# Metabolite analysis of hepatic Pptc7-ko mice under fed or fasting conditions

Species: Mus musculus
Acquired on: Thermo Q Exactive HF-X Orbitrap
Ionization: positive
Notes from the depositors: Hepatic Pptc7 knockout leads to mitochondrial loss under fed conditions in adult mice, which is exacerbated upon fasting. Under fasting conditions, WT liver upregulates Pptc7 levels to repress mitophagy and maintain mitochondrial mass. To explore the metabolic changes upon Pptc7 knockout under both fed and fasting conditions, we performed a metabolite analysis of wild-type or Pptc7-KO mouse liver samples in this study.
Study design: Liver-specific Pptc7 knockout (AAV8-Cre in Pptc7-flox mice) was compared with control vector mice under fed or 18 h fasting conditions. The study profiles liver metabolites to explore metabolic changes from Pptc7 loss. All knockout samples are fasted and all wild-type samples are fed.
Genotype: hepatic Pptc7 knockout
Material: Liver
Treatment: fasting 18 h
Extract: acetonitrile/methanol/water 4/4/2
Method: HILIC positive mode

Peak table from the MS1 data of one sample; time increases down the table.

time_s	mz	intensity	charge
176	650.3207	5.5e5	1
176	272.1849	3.9e5	-
176	137.4393	3.0e5	-
176	127.0726	4.9e5	-
176	485.5033	2.9e5	-
177	406.2017	6.9e5	1
180	81.0452	1.5e6	-
180	98.0716	1.3e6	-
181	218.1746	2.8e5	-
182	374.3623	4.3e5	1
183	136.9404	1.0e6	-
183	137.1492	7.1e5	-
185	98.0716	9.3e5	-
185	113.0711	6.6e5	-
185	316.1806	4.7e5	-
186	551.2488	3.4e5	-
186	136.0481	4.9e5	-
187	242.2839	1.6e6	1
187	273.9770	6.9e5	-
187	874.5634	6.0e5	-
187	801.4969	3.1e5	-
187	346.3309	3.2e6	1
187	138.1275	1.5e6	-
187	213.1152	2.8e5	-
188	112.0507	7.6e5	-
188	164.9671	3.9e5	-
188	258.1084	3.8e5	-
188	214.2526	2.9e5	-
189	234.2060	3.2e5	-
189	173.0666	7.0e5	-
189	273.1652	4.3e5	-
189	275.3887	4.2e5	-
189	179.0754	3.5e5	-
189	136.6538	3.2e5	-
190	254.2476	3.1e5	-
190	273.0836	2.0e6	1
190	274.5686	5.4e5	1
190	217.0815	4.0e5	-
191	295.0658	1.6e6	1
191	214.2162	3.7e5	-
